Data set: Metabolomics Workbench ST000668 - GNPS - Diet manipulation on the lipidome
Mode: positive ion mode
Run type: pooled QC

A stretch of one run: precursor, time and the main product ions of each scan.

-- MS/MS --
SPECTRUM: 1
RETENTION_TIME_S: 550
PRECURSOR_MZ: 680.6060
m/e;Abundance
360.351;20
367.335;3
369.350;25
640.626;100
645.556;7
647.452;7
663.451;2
671.572;7
675.656;10

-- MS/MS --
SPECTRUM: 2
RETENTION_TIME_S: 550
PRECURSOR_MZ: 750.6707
m/e;Abundance
88.113;9
317.207;8
360.351;5
369.350;31
412.348;5
640.625;60
645.553;5
647.456;5
671.582;5
675.657;8
680.615;100
685.548;87
685.615;11
750.668;14

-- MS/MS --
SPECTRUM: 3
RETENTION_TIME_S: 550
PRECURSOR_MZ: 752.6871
m/e;Abundance
88.113;62
317.210;5
360.349;3
369.352;15
640.625;29
645.559;3
671.573;3
675.658;3
680.619;52
685.547;51
685.616;8
750.553;9
750.667;15
752.687;100

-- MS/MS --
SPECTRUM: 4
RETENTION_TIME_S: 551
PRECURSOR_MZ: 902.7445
m/e;Abundance
571.470;6
573.484;5
575.499;14
577.513;10
597.486;16
599.498;4
782.565;3
786.594;18
835.711;6
853.722;100
867.729;16
871.724;9
888.758;43
902.742;57

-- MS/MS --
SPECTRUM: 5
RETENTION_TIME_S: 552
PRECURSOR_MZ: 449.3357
m/e;Abundance
59.062;67
149.022;19
177.009;5
177.042;8
195.018;23
195.052;5
219.056;24
237.061;13
237.098;6
279.092;13
279.103;7
279.227;5
383.330;100
449.337;8

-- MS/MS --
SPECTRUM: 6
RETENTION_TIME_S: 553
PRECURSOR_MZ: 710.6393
m/e;Abundance
161.131;2
303.232;2
367.334;5
369.351;100
411.346;3
437.360;4
577.515;2
647.573;3
671.571;11
692.631;6
706.606;5
710.635;49

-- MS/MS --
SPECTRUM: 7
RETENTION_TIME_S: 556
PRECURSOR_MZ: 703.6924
m/e;Abundance
184.072;2
319.223;6
320.226;2
369.349;20
671.573;5
687.564;61
688.568;100
703.693;55

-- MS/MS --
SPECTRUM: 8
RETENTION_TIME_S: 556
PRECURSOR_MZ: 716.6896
m/e;Abundance
59.063;35
184.073;4
319.220;3
369.349;14
671.572;4
687.564;55
688.566;100
703.546;38
703.690;82
716.687;34

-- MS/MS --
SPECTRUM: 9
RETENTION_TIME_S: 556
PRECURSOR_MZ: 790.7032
m/e;Abundance
102.128;2
184.072;33
369.350;4
687.564;15
688.568;24
703.548;11
703.689;22
716.685;10
758.564;100
790.696;4

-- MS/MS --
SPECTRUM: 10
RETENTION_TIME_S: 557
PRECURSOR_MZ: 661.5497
m/e;Abundance
293.210;6
360.351;19
369.350;56
640.625;100
661.552;4

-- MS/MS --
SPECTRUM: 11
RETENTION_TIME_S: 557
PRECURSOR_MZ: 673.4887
m/e;Abundance
161.131;3
293.210;9
358.334;2
360.352;14
369.350;71
370.354;10
371.359;7
638.612;8
640.623;100
643.643;2
661.552;8
661.655;2

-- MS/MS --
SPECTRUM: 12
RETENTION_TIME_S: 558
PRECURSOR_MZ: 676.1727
m/e;Abundance
360.351;32
361.355;15
369.351;3
640.623;83
641.627;100
659.638;2

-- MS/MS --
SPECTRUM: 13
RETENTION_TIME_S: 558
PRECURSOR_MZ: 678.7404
m/e;Abundance
360.351;18
361.354;14
362.357;3
369.351;2
640.626;34
641.629;100
642.636;3
643.635;48
660.660;8

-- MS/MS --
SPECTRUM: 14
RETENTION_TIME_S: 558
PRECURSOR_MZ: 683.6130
m/e;Abundance
279.231;2
367.335;16
368.339;23
369.351;72
370.354;100
640.625;5
641.629;15
643.635;19
648.576;28
660.661;3
678.669;2
683.619;9

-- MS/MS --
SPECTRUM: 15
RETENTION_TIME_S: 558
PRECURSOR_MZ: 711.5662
m/e;Abundance
147.117;3
161.132;3
243.209;2
343.222;5
367.335;8
368.337;11
369.351;73
370.355;100
641.630;3
643.638;4
648.577;21
683.622;5
693.634;5
711.567;47

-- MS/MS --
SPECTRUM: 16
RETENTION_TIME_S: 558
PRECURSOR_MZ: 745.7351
m/e;Abundance
88.114;29
369.349;30
370.352;24
437.362;13
439.374;28
463.375;27
575.500;25
648.576;12
711.562;63
711.643;38
712.564;74
712.645;25
736.638;100
745.736;14

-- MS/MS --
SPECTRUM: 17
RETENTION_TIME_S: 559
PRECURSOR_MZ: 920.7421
m/e;Abundance
277.216;6
575.499;9
577.513;3
601.513;18
603.525;5
613.477;29
615.493;23
621.486;3
639.495;2
855.736;9
877.722;16
895.731;100
912.755;41
920.734;21

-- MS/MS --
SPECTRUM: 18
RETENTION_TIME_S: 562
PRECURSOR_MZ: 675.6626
m/e;Abundance
360.351;51
638.576;3
640.623;100
641.687;2
641.909;3
642.277;8
658.636;5
675.662;20

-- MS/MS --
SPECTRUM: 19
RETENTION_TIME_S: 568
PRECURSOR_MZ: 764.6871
m/e;Abundance
102.129;23
184.072;1
369.349;1
465.391;1
489.391;1
575.499;1
750.671;16
762.243;1
762.601;4
762.658;8
764.686;100

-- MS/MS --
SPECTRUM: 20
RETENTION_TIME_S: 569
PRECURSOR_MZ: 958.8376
m/e;Abundance
88.113;7
277.215;6
577.517;14
589.479;14
605.547;2
615.494;23
647.498;1
750.666;2
764.684;41
774.595;2
774.668;10
784.577;2
871.729;56
958.833;100

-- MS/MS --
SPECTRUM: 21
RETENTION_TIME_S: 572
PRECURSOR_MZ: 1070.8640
m/e;Abundance
277.215;7
295.226;37
369.350;47
577.516;8
603.530;14
605.538;7
615.494;16
625.514;8
663.567;83
897.746;23
907.766;86
914.775;13
942.801;100
1070.865;13

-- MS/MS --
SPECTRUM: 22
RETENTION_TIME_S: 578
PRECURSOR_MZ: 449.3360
m/e;Abundance
59.063;57
149.023;100
167.033;12
171.005;3
191.067;6
209.080;11
279.158;14
301.137;10
383.331;37
391.284;46
411.940;5
413.265;98
449.330;6

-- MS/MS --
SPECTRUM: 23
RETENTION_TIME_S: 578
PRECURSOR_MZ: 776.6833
m/e;Abundance
88.113;14
149.022;43
167.032;16
191.069;7
209.081;11
264.271;7
279.160;10
301.141;6
383.330;34
391.283;45
413.264;100
503.412;6
758.733;10
776.682;77

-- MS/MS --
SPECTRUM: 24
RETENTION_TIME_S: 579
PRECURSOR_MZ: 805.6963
m/e;Abundance
59.063;29
149.023;20
184.073;10
209.079;10
264.268;10
383.329;27
391.284;29
413.263;75
503.404;8
575.506;11
758.739;20
776.682;100
776.744;17
805.700;63

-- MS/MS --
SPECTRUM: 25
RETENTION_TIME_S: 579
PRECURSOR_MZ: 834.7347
m/e;Abundance
88.112;7
184.073;10
383.328;9
391.284;11
413.265;27
523.469;39
575.501;18
577.516;8
603.533;9
776.682;42
805.547;9
805.637;10
805.691;33
834.723;100

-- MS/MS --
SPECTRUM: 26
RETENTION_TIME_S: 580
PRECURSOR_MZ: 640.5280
m/e;Abundance
149.020;97
177.010;56
177.043;77
195.017;100
195.054;46
219.055;59
219.092;29
237.064;61
241.086;34
279.092;52
279.110;33
567.438;40
623.497;49
640.522;24

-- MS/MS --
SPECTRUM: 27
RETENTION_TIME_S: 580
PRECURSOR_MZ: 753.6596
m/e;Abundance
88.113;100
149.023;63
177.042;57
195.018;68
199.075;49
219.053;45
237.063;48
241.084;53
279.093;71
297.146;54
353.205;42
384.333;50
623.500;73
624.496;50

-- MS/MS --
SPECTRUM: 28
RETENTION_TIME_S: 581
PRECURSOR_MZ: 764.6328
m/e;Abundance
102.128;10
465.391;42
467.407;80
491.406;100
493.422;27
519.437;32
521.453;12
523.468;7
547.468;32
549.484;27
575.500;65
577.515;46
603.530;7
753.678;57

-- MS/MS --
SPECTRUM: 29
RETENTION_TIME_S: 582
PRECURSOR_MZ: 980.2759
m/e;Abundance
291.231;4
595.469;22
597.484;46
599.500;3
619.527;2
655.488;4
875.706;18
892.735;100
963.722;36
980.273;15

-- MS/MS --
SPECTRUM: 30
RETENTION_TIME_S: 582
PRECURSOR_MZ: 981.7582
m/e;Abundance
291.230;15
299.061;3
355.068;4
429.087;4
503.105;3
595.466;10
597.483;22
655.490;17
656.491;7
875.707;14
892.730;82
963.723;100
964.726;94
981.761;39

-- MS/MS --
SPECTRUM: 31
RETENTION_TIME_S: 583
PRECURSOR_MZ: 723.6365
m/e;Abundance
59.062;17
147.117;4
149.023;5
161.132;5
297.241;15
367.337;4
369.349;100
370.354;6
371.360;4
391.285;5
436.343;6
665.571;14
682.608;21
723.631;53

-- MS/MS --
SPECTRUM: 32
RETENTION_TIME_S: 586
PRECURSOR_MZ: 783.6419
m/e;Abundance
184.072;51
478.386;26
479.406;6
481.426;14
492.403;8
505.423;9
519.437;11
522.525;5
533.455;5
561.485;5
743.618;12
761.638;9
778.685;100
778.753;10

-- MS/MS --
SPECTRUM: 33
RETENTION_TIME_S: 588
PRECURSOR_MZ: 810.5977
m/e;Abundance
88.113;22
146.983;2
149.022;77
167.032;12
184.072;27
191.069;8
209.078;7
279.156;11
301.141;5
391.280;23
413.264;63
523.474;2
551.503;10
810.591;100

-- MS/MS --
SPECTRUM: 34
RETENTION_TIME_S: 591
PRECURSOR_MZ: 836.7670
m/e;Abundance
88.112;33
493.423;31
495.436;26
507.435;14
519.437;33
521.452;41
547.467;63
549.485;29
575.499;52
577.515;18
603.530;14
792.702;99
804.702;97
836.757;100

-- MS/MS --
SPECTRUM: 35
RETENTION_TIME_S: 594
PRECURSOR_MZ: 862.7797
m/e;Abundance
88.113;21
519.439;11
521.453;29
535.468;7
545.454;7
547.467;22
551.502;7
573.484;21
575.501;23
577.518;10
601.516;13
818.717;30
830.717;68
862.772;100

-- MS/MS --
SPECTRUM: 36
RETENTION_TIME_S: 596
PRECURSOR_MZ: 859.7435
m/e;Abundance
59.063;12
184.073;2
559.468;15
561.484;12
575.501;2
585.485;2
597.484;9
599.500;10
758.568;2
823.672;6
839.707;8
856.733;71
859.744;100

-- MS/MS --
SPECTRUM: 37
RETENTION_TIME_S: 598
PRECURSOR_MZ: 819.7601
m/e;Abundance
520.442;39
521.455;54
522.458;100
523.470;24
524.474;45
545.454;38
546.458;85
547.470;28
548.473;59
573.485;34
574.489;88
576.504;43
602.520;37
802.696;36

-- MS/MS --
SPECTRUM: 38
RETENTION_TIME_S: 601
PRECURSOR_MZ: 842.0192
m/e;Abundance
184.074;92
285.226;10
523.466;34
543.450;14
545.466;35
547.469;10
569.449;20
569.465;11
575.499;100
599.499;11
603.539;15
823.672;17
824.751;17
825.719;17

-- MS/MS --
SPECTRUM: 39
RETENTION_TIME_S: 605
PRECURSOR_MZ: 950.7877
m/e;Abundance
920.762;7
925.721;100
925.792;41
950.793;15

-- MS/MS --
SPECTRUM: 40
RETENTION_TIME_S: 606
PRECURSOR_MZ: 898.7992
m/e;Abundance
575.494;5
597.485;9
598.489;34
599.495;62
600.504;80
601.508;100
602.519;39
603.523;43
832.733;21
838.694;5
838.771;6
863.733;9
881.745;97
895.894;5

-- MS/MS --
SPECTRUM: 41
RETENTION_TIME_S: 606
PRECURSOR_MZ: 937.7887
m/e;Abundance
59.063;12
626.516;2
627.518;3
898.783;2
901.720;100
907.760;4
924.792;95
937.792;95

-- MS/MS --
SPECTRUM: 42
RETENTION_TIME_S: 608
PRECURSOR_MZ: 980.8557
m/e;Abundance
102.128;13
623.498;5
625.512;13
649.515;11
946.779;14
953.750;4
954.836;5
963.726;5
966.838;28
970.779;100
980.854;44

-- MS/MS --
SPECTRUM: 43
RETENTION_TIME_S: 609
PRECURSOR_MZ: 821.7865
m/e;Abundance
521.454;35
522.457;53
523.469;54
524.471;78
547.468;65
548.471;100
549.484;24
550.488;44
575.500;49
576.502;93
577.515;8
578.518;18
604.534;11
804.709;7

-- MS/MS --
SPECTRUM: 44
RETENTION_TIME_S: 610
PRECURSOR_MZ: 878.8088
m/e;Abundance
102.129;6
313.274;5
549.483;35
571.468;15
573.484;70
575.500;81
577.514;9
597.483;70
599.500;29
601.516;8
835.716;6
853.721;28
870.748;100
878.805;34

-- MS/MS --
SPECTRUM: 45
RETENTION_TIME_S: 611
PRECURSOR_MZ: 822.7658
m/e;Abundance
521.453;11
522.457;30
523.464;54
524.473;71
525.476;67
547.469;21
548.473;80
549.477;100
550.487;26
551.492;30
575.501;14
576.504;60
577.508;84
579.523;12

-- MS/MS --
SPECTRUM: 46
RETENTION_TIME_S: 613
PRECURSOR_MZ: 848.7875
m/e;Abundance
509.453;17
548.472;36
549.480;84
550.488;72
551.491;80
573.483;17
574.488;68
575.493;100
576.503;48
577.506;67
602.518;27
603.522;40
808.733;63
831.728;30

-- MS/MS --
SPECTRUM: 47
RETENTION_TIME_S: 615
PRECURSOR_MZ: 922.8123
m/e;Abundance
287.236;6
337.273;5
339.289;7
575.500;22
577.514;6
599.499;8
601.515;100
603.530;17
623.500;35
625.516;39
649.516;16
887.753;5
905.754;44
916.822;16

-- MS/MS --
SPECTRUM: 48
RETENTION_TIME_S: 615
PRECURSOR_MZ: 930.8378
m/e;Abundance
102.128;20
337.272;4
339.287;5
575.497;17
577.515;5
599.500;5
601.515;61
603.531;12
623.498;26
625.513;28
649.515;12
905.753;19
922.778;100
930.837;51

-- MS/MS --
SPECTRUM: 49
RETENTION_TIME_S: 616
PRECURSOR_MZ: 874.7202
m/e;Abundance
573.486;9
574.489;30
575.497;63
576.503;96
577.507;100
578.520;20
579.523;20
599.501;20
600.504;74
601.508;89
602.520;16
603.524;20
839.736;8
857.745;78

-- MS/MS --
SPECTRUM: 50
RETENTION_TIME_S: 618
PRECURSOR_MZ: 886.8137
m/e;Abundance
535.466;7
537.483;14
561.484;17
563.499;6
575.499;16
577.515;4
587.500;47
589.515;100
591.530;6
599.500;37
601.516;43
834.748;46
868.837;4
869.752;25

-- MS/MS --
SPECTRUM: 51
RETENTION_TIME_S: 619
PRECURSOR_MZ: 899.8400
m/e;Abundance
575.499;13
576.503;20
578.518;10
598.487;8
599.499;72
600.502;95
601.514;85
602.516;100
603.531;26
604.533;40
625.514;13
626.519;26
864.746;12
882.755;98

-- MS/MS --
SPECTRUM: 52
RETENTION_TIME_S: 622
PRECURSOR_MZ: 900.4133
m/e;Abundance
577.513;11
578.519;18
579.522;14
599.499;11
600.504;30
601.513;100
602.520;34
603.527;62
604.534;7
605.537;6
626.517;8
627.523;9
860.765;7
883.762;36

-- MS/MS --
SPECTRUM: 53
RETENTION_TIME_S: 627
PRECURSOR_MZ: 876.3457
m/e;Abundance
263.236;3
265.252;2
575.500;62
576.504;85
577.511;100
578.519;77
579.523;29
601.516;58
602.520;92
603.524;46
604.536;6
605.538;3
858.758;8
859.762;9

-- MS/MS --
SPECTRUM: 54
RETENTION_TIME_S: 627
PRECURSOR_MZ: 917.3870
m/e;Abundance
610.914;3
611.877;19
612.881;100
613.887;78
614.894;14
879.736;16
889.794;4
914.397;4

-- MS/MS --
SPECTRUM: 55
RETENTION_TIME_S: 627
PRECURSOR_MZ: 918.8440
m/e;Abundance
88.113;2
611.878;3
612.882;34
613.888;100
614.892;57
615.897;4
917.343;5
918.843;9

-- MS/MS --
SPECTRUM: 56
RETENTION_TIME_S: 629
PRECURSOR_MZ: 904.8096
m/e;Abundance
578.516;1
601.515;37
602.519;3
603.520;8
604.526;12
605.532;10
606.543;5
607.542;4
871.691;1
871.736;2
872.763;1
887.782;3
901.909;1
904.811;100

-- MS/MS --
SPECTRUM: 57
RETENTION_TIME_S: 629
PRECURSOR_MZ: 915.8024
m/e;Abundance
59.063;5
601.515;13
603.520;6
604.525;9
605.532;8
606.537;5
610.870;22
611.877;100
612.883;81
613.888;28
614.892;3
887.783;3
904.811;56
915.807;60

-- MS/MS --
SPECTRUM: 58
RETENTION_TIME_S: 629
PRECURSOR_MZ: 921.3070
m/e;Abundance
610.868;19
611.876;100
612.881;87
613.887;34
614.891;16
615.894;20
616.896;18
904.810;11
915.330;15
915.804;25
916.334;94

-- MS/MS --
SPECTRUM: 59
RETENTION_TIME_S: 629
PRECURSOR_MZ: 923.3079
m/e;Abundance
610.867;6
611.877;31
612.880;25
613.885;14
614.891;16
615.891;30
616.896;24
904.809;5
915.327;6
915.799;10
916.334;38
921.352;76
921.728;11
923.303;100

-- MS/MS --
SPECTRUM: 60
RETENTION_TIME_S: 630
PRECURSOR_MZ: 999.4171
m/e;Abundance
102.128;3
603.528;3
944.868;3
950.810;26
958.784;2
958.871;100
959.377;6
983.395;16
983.760;7
983.886;3
999.418;15
